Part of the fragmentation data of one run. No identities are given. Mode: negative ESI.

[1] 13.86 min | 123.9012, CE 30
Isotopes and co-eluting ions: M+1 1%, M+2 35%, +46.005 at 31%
64.090;20, 65.997;41, 79.956;86, 94.980;118, 96.019;253, 96.959;144, 123.901;999

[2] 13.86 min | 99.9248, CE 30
60.206;12, 61.346;13, 62.175;12, 69.605;12, 95.651;14, 99.925;999

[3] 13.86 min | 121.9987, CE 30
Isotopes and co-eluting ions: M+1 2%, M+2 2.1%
61.987;554, 64.005;68, 79.956;140, 96.019;999, 121.998;68

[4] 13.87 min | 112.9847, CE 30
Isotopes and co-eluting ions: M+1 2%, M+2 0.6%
68.995;999, 95.951;44, 112.985;35

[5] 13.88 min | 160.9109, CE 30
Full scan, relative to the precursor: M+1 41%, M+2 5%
61.987;20, 62.983;14, 66.009;257, 67.923;14, 86.870;16, 90.009;120, 104.046;16, 115.920;611, 116.920;132, 116.928;69, 117.918;122, 118.015;475, 123.901;121, 125.899;248, 133.015;29, 134.036;26, 134.047;74, 160.911;999

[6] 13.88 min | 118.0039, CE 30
66.009;999, 100.925;76, 118.004;157

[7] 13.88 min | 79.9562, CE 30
79.956;999

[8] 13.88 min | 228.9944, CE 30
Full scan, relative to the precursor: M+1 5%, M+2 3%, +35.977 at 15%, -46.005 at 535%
57.057;204, 68.994;364, 71.882;203, 112.985;999, 165.205;378, 165.217;229, 207.033;220, 224.151;220

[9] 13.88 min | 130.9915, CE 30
61.987;999, 130.992;21

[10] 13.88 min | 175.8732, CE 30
95.916;999, 165.205;21

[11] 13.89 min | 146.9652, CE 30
57.974;90, 61.987;999

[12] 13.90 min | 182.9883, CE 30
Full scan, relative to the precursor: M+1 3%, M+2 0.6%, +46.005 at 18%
68.995;559, 112.985;999

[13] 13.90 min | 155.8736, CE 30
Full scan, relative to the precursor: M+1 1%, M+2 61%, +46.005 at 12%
57.974;999, 66.009;42, 77.006;190, 79.956;27, 80.964;264, 85.003;303, 93.000;39, 96.959;50, 108.990;147, 113.925;95, 155.874;826

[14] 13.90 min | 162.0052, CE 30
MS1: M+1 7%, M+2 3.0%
61.987;170, 66.009;541, 115.920;999, 116.920;71, 118.015;819, 118.992;82, 119.019;21, 125.899;30

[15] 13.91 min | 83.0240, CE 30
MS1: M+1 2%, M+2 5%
60.703;20, 66.573;18, 66.958;40, 69.469;26, 80.777;23, 80.787;24, 83.024;999

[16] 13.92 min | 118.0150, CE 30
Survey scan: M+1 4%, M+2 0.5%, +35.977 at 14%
66.009;999, 100.925;70, 118.015;754

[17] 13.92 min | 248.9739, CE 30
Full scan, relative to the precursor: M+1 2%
56.957;35, 131.007;40, 165.208;82, 170.987;84, 184.001;150, 185.003;47, 248.974;999

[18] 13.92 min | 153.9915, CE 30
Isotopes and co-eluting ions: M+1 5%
66.008;196, 68.994;36, 83.024;42, 85.003;690, 87.999;891, 96.959;69, 99.906;32, 102.030;38, 103.994;44, 127.025;999, 130.160;44, 153.992;746

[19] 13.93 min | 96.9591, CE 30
69.759;11, 79.956;52, 91.645;10, 96.959;999

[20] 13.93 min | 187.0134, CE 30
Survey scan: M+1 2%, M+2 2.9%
66.008;999, 67.072;536, 90.009;719, 105.876;660, 125.096;608, 156.812;786, 165.197;711, 165.209;913

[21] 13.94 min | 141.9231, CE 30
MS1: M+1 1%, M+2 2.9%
99.925;999, 100.925;67, 109.933;106, 141.923;71

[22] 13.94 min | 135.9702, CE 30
65.013;69, 66.009;55, 80.964;30, 87.999;36, 93.019;57, 109.051;29, 109.941;999, 135.970;192

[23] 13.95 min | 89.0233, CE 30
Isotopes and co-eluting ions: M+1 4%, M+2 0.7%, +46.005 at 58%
59.109;42, 75.917;45, 89.023;999

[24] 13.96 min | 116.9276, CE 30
66.009;183, 90.009;31, 99.925;260, 100.925;27, 116.928;999

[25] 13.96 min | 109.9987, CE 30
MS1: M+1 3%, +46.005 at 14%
65.997;23, 66.009;17, 82.869;15, 99.925;32, 109.999;999

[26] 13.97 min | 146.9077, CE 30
57.974;78, 61.987;999, 146.908;58

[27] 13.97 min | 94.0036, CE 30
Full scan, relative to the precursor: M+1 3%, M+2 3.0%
65.997;196, 66.009;316, 79.956;248, 94.004;999

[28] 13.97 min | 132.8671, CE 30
54.932;21, 68.995;578, 77.013;36, 90.009;53, 105.019;32, 106.004;53, 112.985;198, 115.003;27, 115.920;369, 132.867;999

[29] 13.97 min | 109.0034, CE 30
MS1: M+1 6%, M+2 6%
65.013;351, 66.009;435, 81.992;999, 99.925;284

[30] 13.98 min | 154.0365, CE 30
66.008;180, 68.939;29, 85.003;637, 87.999;999, 96.959;74, 103.995;64, 127.025;773, 141.162;38, 154.037;73

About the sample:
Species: Homo sapiens
Mass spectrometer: Thermo Q Exactive Orbitrap
Preparation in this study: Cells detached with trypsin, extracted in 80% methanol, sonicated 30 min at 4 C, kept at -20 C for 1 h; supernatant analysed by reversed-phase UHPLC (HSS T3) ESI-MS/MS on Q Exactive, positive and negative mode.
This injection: method: negative mode, reversed phase; time: 24 h; material: cultured cells; strain: 5637 bladder cancer cell line; chromatography: Reversed phase; Acquity UPLC HSS T3 (150 x 2.1mm,1.8um)
Title: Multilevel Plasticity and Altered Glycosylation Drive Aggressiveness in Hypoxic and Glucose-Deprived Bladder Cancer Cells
